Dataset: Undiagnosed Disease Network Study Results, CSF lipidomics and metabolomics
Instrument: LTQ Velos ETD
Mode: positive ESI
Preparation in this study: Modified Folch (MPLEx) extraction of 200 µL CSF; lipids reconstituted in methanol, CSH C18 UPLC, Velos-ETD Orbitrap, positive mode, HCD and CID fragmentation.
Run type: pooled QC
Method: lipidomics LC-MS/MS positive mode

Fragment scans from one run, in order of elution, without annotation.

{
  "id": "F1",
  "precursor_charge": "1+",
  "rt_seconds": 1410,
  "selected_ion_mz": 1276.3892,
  "mz": [691.475, 717.411, 779.777, 837.948, 943.668, 1128.223, 1175.484, 1192.006, 1196.464, 1214.132, 1217.650, 1221.982, 1241.404, 1242.309, 1258.993, 1260.148],
  "intensity": [46, 38, 100, 52, 41, 39, 13, 75, 65, 25, 27, 22, 47, 76, 79, 41]
}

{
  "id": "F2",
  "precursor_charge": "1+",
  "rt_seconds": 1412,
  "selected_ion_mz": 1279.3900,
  "mz": [530.620, 717.450, 835.177, 917.436, 952.105, 986.193, 1032.879, 1092.028, 1155.774, 1194.909, 1203.925, 1218.924, 1219.803, 1226.547, 1229.997, 1232.910, 1237.026, 1237.706, 1243.999, 1245.132, 1261.041],
  "intensity": [23, 11, 23, 11, 17, 18, 11, 25, 38, 50, 11, 28, 12, 17, 13, 20, 27, 18, 20, 25, 100]
}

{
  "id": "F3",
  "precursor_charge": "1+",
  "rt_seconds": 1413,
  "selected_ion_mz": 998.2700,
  "mz": [237.052, 238.053, 239.071, 267.081, 281.084, 282.112, 311.156, 312.131, 341.078, 342.013, 355.021, 356.083, 357.094, 371.056, 429.101, 430.136, 431.109, 445.102, 503.087, 504.090, 505.093, 964.199, 965.368],
  "intensity": [100, 27, 19, 4, 12, 5, 13, 6, 5, 4, 13, 7, 5, 6, 21, 11, 11, 4, 15, 10, 11, 4, 14]
}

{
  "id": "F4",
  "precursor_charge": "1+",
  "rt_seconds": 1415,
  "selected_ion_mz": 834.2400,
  "mz": [147.066, 149.046, 184.074, 207.035, 221.085, 222.087, 223.080, 225.043, 239.096, 266.997, 281.052, 282.052, 283.048, 285.012, 299.063, 300.061, 301.060, 341.018, 342.017, 343.015, 355.071, 356.070, 357.069, 359.029, 361.028, 400.984, 402.981, 415.038, 416.042, 417.033],
  "intensity": [9, 22, 100, 5, 33, 7, 4, 11, 9, 5, 24, 9, 9, 10, 17, 6, 6, 16, 4, 9, 44, 21, 28, 11, 7, 8, 5, 7, 4, 8]
}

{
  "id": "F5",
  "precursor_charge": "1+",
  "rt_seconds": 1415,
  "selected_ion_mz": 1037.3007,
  "mz": [402.208, 403.258, 727.561, 728.552, 729.613, 755.557, 756.593, 757.602, 1020.767],
  "intensity": [12, 7, 9, 27, 4, 43, 100, 21, 9]
}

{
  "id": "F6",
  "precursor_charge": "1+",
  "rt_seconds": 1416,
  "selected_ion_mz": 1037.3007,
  "mz": [402.250, 430.285, 727.554, 728.550, 755.566, 756.556],
  "intensity": [16, 5, 25, 8, 100, 37]
}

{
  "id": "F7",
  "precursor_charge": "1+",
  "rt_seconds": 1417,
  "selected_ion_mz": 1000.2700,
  "mz": [223.065, 237.080, 238.081, 239.077, 240.078, 311.099],
  "intensity": [5, 100, 39, 41, 7, 4]
}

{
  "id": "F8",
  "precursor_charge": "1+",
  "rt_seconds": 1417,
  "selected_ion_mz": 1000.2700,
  "mz": [237.077, 238.056, 239.045, 240.033, 241.158, 311.093, 312.159, 313.064, 355.139, 356.021, 357.020, 358.045, 371.178, 372.058, 373.178, 431.139, 446.188, 447.115, 461.215, 505.151, 506.065, 609.192, 610.214, 683.343, 684.202, 685.189, 967.322, 968.419],
  "intensity": [100, 50, 51, 14, 5, 12, 7, 10, 10, 6, 10, 5, 5, 5, 7, 9, 4, 6, 6, 6, 4, 13, 4, 6, 4, 4, 5, 5]
}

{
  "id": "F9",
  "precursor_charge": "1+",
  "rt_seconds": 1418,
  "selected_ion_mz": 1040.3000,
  "mz": [237.213, 308.377, 402.368, 403.317, 445.439, 459.366, 465.756, 681.264, 686.161, 695.367, 706.252, 708.678, 718.923, 730.485, 732.644, 733.641, 756.490, 757.647, 758.662, 837.718, 892.400, 899.883, 911.705, 927.928, 933.420, 952.974, 958.514, 977.382, 979.831, 980.788, 986.809, 988.053, 991.294, 1005.014, 1022.089, 1022.860],
  "intensity": [24, 6, 11, 13, 7, 4, 5, 9, 5, 4, 4, 5, 4, 17, 9, 7, 10, 26, 60, 5, 4, 5, 7, 4, 5, 7, 4, 50, 15, 16, 22, 4, 100, 12, 15, 11]
}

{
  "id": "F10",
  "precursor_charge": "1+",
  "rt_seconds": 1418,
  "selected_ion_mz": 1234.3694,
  "mz": [355.147, 429.071, 445.350, 502.930, 558.266, 579.634, 606.922, 621.167, 624.365, 651.272, 899.903, 906.742, 930.751, 939.596, 940.789, 1019.501, 1038.447, 1079.625, 1084.372, 1085.306, 1102.885, 1149.634, 1169.065, 1174.189, 1175.636, 1179.647, 1183.225, 1184.969, 1185.605, 1191.041, 1196.322, 1198.713, 1199.391, 1206.808, 1215.756, 1216.606],
  "intensity": [26, 25, 11, 9, 8, 12, 8, 10, 9, 14, 7, 26, 16, 10, 9, 6, 7, 15, 9, 15, 5, 12, 7, 42, 38, 11, 20, 100, 16, 16, 20, 15, 8, 12, 9, 37]
}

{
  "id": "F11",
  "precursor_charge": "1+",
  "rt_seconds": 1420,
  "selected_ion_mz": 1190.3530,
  "mz": [355.061, 356.001, 429.004, 430.118, 502.977, 504.006, 1095.588, 1096.233, 1140.977, 1142.164],
  "intensity": [7, 4, 11, 8, 5, 4, 5, 12, 12, 100]
}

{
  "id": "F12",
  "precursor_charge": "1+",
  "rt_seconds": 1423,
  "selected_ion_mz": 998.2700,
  "mz": [223.064, 237.080, 238.080, 239.077, 281.052, 311.099],
  "intensity": [6, 100, 23, 16, 5, 5]
}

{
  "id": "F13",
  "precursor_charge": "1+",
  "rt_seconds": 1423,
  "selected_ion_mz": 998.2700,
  "mz": [207.222, 237.073, 238.090, 239.076, 281.065, 311.104, 312.089, 313.118, 341.061, 355.048, 356.131, 357.100, 371.164, 372.208, 373.245, 385.106, 387.227, 429.081, 430.079, 431.165, 445.063, 446.129, 447.197, 459.175, 461.172, 503.066, 504.183, 608.273, 609.193, 965.404],
  "intensity": [5, 100, 26, 22, 6, 18, 6, 5, 4, 14, 5, 7, 6, 7, 5, 5, 4, 10, 5, 7, 6, 4, 7, 6, 4, 5, 4, 5, 9, 5]
}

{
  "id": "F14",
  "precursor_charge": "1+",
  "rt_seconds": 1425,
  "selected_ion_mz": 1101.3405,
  "mz": [130.121, 139.090, 179.182, 226.874, 237.080, 238.080, 239.076, 260.241, 285.114, 287.225, 338.833, 370.219, 398.362, 449.776, 698.916, 711.541],
  "intensity": [5, 5, 4, 5, 100, 25, 15, 4, 5, 5, 6, 4, 5, 5, 6, 4]
}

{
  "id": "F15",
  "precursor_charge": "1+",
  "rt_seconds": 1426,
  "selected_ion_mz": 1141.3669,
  "mz": [382.269, 462.172, 700.695, 797.614, 858.580, 860.234, 879.764, 919.514, 934.938, 939.899, 951.935, 957.294, 983.871, 1057.842, 1083.347, 1093.854, 1096.088, 1125.574, 1134.939],
  "intensity": [36, 41, 48, 10, 18, 10, 42, 47, 50, 18, 39, 41, 25, 12, 24, 28, 19, 100, 28]
}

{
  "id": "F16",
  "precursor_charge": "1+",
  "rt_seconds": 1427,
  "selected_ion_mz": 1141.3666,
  "mz": [695.002, 854.981, 943.196, 1005.741, 1055.797, 1068.051, 1078.919, 1095.786, 1123.106],
  "intensity": [41, 43, 13, 13, 100, 88, 42, 21, 20]
}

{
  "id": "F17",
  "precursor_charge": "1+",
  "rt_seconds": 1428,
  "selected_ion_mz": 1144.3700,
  "mz": [281.090, 389.677, 658.265, 827.298, 891.665, 1060.189, 1088.945, 1124.103, 1127.483, 1139.043],
  "intensity": [20, 39, 13, 56, 20, 32, 27, 15, 14, 100]
}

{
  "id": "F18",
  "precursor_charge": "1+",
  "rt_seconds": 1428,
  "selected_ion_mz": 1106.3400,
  "mz": [1057.215],
  "intensity": [100]
}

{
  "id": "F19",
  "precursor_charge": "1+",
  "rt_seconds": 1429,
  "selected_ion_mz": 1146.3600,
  "mz": [431.179, 667.000, 740.685, 769.365, 833.543, 880.031, 1019.648, 1041.298, 1061.637, 1083.036, 1088.764, 1095.954, 1097.246],
  "intensity": [8, 19, 46, 41, 61, 44, 5, 26, 22, 16, 100, 47, 47]
}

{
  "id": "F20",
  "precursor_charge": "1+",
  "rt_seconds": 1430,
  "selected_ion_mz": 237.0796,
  "mz": [105.121, 109.148, 124.947, 133.016, 137.180, 152.077, 166.188, 167.210, 173.144, 177.162, 179.066, 180.180, 191.227, 195.150, 205.255, 208.905, 218.184, 219.084, 220.071, 223.027],
  "intensity": [19, 16, 11, 8, 16, 5, 7, 17, 5, 33, 27, 25, 36, 10, 7, 5, 16, 100, 27, 30]
}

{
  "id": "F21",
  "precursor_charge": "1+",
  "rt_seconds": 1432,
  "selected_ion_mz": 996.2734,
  "mz": [237.043, 281.006, 311.070, 355.044, 371.111, 385.094, 429.038, 445.125, 459.131, 503.047, 533.148, 889.215],
  "intensity": [100, 4, 18, 13, 12, 9, 14, 10, 10, 7, 7, 5]
}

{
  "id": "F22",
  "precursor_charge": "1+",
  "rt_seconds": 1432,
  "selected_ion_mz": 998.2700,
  "mz": [223.064, 237.080, 238.080, 239.076, 311.098],
  "intensity": [4, 100, 23, 17, 7]
}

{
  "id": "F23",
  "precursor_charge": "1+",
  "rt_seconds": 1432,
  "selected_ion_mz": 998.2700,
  "mz": [237.103, 238.130, 239.090, 280.996, 311.109, 312.131, 313.164, 355.101, 356.213, 371.147, 373.173, 385.217, 445.248, 447.229, 459.207, 504.171, 890.481, 891.388, 897.547, 965.448, 981.055],
  "intensity": [100, 37, 23, 4, 25, 4, 5, 8, 5, 8, 6, 11, 7, 5, 7, 5, 4, 4, 5, 5, 7]
}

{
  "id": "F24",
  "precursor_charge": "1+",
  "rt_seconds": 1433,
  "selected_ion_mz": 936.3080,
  "mz": [207.021, 237.053, 238.033, 311.035, 312.205, 355.150, 356.048, 370.970, 371.996, 386.189, 429.138, 445.168, 459.125, 460.206, 608.244],
  "intensity": [5, 100, 36, 11, 6, 10, 4, 10, 6, 4, 4, 8, 5, 5, 5]
}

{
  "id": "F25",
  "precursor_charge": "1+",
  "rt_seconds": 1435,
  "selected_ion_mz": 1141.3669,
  "mz": [745.698, 749.538, 763.732, 933.748, 998.841, 1042.739, 1101.561, 1110.998],
  "intensity": [38, 46, 75, 70, 100, 33, 42, 79]
}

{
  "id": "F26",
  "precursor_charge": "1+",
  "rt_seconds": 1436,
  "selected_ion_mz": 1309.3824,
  "mz": [281.109, 325.083, 341.191, 342.072, 355.112, 356.213, 357.109, 429.178, 430.175, 431.112, 445.172, 503.187, 505.240, 903.450, 1244.226, 1260.070, 1261.195, 1274.611, 1275.463],
  "intensity": [8, 10, 8, 16, 28, 9, 12, 34, 9, 11, 5, 9, 9, 5, 6, 21, 100, 8, 12]
}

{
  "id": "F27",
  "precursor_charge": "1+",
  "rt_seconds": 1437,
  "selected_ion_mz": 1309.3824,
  "mz": [281.090, 325.102, 341.052, 355.118, 356.069, 415.037, 429.150, 430.170, 445.240, 503.168, 504.165, 519.323, 576.953, 1021.587, 1243.736, 1258.440, 1259.541, 1260.286, 1274.332],
  "intensity": [17, 5, 7, 34, 18, 7, 38, 23, 7, 23, 22, 6, 13, 4, 7, 16, 43, 100, 28]
}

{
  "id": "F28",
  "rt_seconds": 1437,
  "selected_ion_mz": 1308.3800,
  "mz": [281.183, 341.117, 355.034, 371.071, 429.074, 445.202, 503.115, 577.261, 593.199, 959.676, 1051.390, 1243.065, 1257.305, 1258.587, 1259.405, 1273.227],
  "intensity": [13, 15, 48, 7, 59, 19, 38, 7, 6, 7, 5, 12, 11, 77, 100, 29]
}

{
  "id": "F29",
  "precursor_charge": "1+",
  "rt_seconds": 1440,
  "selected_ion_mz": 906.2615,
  "mz": [147.066, 149.045, 167.056, 207.033, 221.085, 225.043, 239.096, 267.000, 281.052, 285.010, 295.104, 299.062, 326.966, 341.019, 344.977, 355.071, 359.029, 400.985, 415.038, 418.997, 429.090, 475.004],
  "intensity": [14, 41, 4, 13, 67, 34, 19, 14, 53, 24, 5, 31, 6, 85, 7, 100, 53, 20, 19, 5, 31, 6]
}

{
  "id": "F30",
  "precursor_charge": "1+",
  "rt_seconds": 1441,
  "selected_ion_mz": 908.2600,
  "mz": [147.066, 149.045, 207.033, 221.085, 222.086, 223.081, 225.043, 226.043, 239.096, 266.999, 281.052, 282.052, 283.049, 285.010, 286.011, 287.007, 299.062, 300.063, 301.060, 341.019, 342.019, 343.017, 355.071, 356.072, 357.068, 359.030, 360.030, 361.027, 400.985, 401.986, 402.983, 415.038, 417.035, 429.090, 430.091, 431.088],
  "intensity": [27, 71, 19, 100, 21, 21, 48, 12, 33, 21, 66, 24, 19, 32, 11, 11, 40, 14, 13, 91, 41, 46, 97, 49, 56, 59, 26, 30, 16, 12, 15, 18, 14, 28, 17, 22]
}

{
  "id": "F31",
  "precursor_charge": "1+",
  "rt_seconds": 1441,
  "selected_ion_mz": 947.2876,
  "mz": [260.086, 398.288, 457.141, 588.627, 664.445, 678.615, 775.641, 817.669, 821.503, 830.725, 831.493, 833.012, 834.139, 835.455, 842.470, 847.391, 859.622, 873.378, 887.879, 888.636, 889.753, 897.010, 898.034, 900.778, 908.807, 911.719, 928.913, 929.861],
  "intensity": [17, 21, 28, 37, 25, 46, 21, 64, 33, 7, 38, 8, 18, 36, 27, 28, 50, 13, 39, 61, 77, 28, 20, 35, 25, 71, 100, 19]
}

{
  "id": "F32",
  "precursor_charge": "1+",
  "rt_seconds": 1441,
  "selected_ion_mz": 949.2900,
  "mz": [429.244, 441.417, 461.302, 470.434, 530.376, 531.643, 554.453, 563.254, 582.281, 648.381, 669.053, 863.810, 864.773, 884.662, 887.213, 889.018, 889.722, 911.811, 912.434, 913.230, 920.793, 922.808, 931.799, 933.081],
  "intensity": [13, 23, 20, 13, 5, 22, 12, 9, 22, 13, 21, 44, 32, 21, 33, 100, 33, 16, 5, 20, 11, 17, 39, 22]
}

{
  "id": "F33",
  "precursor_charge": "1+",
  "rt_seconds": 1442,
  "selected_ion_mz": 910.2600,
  "mz": [147.066, 149.045, 151.042, 207.032, 221.085, 222.086, 223.082, 225.043, 226.044, 227.040, 239.096, 281.052, 282.052, 283.048, 285.010, 287.009, 299.061, 300.063, 301.060, 341.018, 342.019, 343.016, 344.017, 355.071, 356.071, 357.069, 358.068, 359.034, 360.030, 361.028, 362.027, 402.984, 417.035, 430.091, 431.088, 432.088],
  "intensity": [29, 79, 16, 18, 99, 34, 45, 49, 15, 22, 22, 48, 31, 44, 24, 14, 29, 23, 30, 69, 48, 93, 27, 60, 57, 100, 33, 33, 35, 53, 15, 18, 19, 14, 32, 15]
}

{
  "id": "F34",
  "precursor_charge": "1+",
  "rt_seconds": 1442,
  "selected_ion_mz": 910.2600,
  "mz": [269.081, 281.043, 282.062, 283.129, 341.097, 342.066, 343.031, 344.012, 355.049, 356.066, 357.052, 358.082, 359.075, 429.107, 430.113, 431.106, 432.085, 433.092, 505.107, 506.184, 507.200, 893.140],
  "intensity": [4, 10, 5, 8, 13, 11, 18, 7, 33, 24, 49, 14, 12, 38, 48, 100, 48, 41, 7, 5, 4, 18]
}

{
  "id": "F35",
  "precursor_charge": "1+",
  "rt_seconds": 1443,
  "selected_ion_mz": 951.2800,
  "mz": [213.091, 219.268, 261.301, 266.924, 283.352, 287.145, 382.920, 429.375, 431.197, 488.074, 593.492, 636.341, 649.548, 666.763, 700.561, 729.255, 749.682, 750.676, 865.773, 867.076, 873.924, 890.787, 892.609, 911.828, 912.695, 914.707, 915.900, 920.761, 933.595, 934.805],
  "intensity": [11, 26, 8, 10, 52, 22, 12, 11, 12, 44, 55, 21, 13, 44, 12, 56, 20, 24, 59, 52, 20, 100, 21, 58, 26, 31, 26, 27, 11, 71]
}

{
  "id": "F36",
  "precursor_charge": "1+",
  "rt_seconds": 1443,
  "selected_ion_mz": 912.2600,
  "mz": [149.045, 221.084, 222.085, 343.020, 357.069, 896.192, 897.208, 910.757],
  "intensity": [66, 60, 60, 100, 99, 58, 100, 70]
}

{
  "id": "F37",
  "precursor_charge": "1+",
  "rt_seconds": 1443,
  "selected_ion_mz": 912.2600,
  "mz": [268.989, 281.054, 282.014, 283.038, 284.044, 285.044, 340.979, 341.998, 343.010, 343.999, 345.014, 355.071, 356.049, 357.068, 358.077, 359.056, 360.075, 361.035, 429.117, 430.109, 431.093, 432.058, 433.051, 434.055, 435.054, 505.094, 506.071, 507.055, 894.533, 895.278],
  "intensity": [8, 8, 5, 13, 6, 5, 9, 11, 21, 14, 14, 19, 28, 55, 34, 31, 10, 6, 22, 43, 100, 84, 86, 30, 16, 6, 7, 7, 12, 14]
}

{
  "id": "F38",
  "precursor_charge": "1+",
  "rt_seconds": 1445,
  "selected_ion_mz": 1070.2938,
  "mz": [149.046, 152.047, 175.966, 184.946, 221.084, 222.086, 237.080, 238.080, 281.053, 299.061, 316.118, 341.019, 355.072, 356.073, 380.461, 401.990, 559.599, 669.734, 938.902],
  "intensity": [8, 6, 5, 5, 12, 7, 100, 20, 18, 10, 5, 11, 14, 9, 6, 6, 6, 5, 7]
}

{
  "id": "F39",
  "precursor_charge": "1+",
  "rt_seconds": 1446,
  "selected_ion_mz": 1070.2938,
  "mz": [237.042, 237.977, 248.961, 267.018, 281.069, 282.103, 284.984, 299.025, 310.997, 312.101, 341.068, 341.913, 355.151, 356.117, 371.069, 372.349, 429.136, 430.053, 446.149, 459.185, 503.044, 504.054, 533.176, 534.207, 577.994, 607.011, 681.282, 724.361, 726.344, 800.146, 815.969, 1011.239, 1022.411, 1025.004, 1037.005, 1038.208],
  "intensity": [100, 45, 5, 6, 18, 6, 7, 5, 25, 6, 12, 4, 51, 26, 4, 10, 43, 26, 4, 6, 28, 32, 7, 5, 10, 8, 7, 5, 4, 4, 10, 5, 6, 5, 5, 41]
}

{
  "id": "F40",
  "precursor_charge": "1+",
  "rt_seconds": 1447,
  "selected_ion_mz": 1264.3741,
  "mz": [355.116, 356.104, 429.070, 430.102, 503.000, 504.035, 948.138, 1169.067, 1170.161, 1214.697, 1216.124],
  "intensity": [11, 5, 18, 10, 9, 7, 4, 5, 14, 5, 100]
}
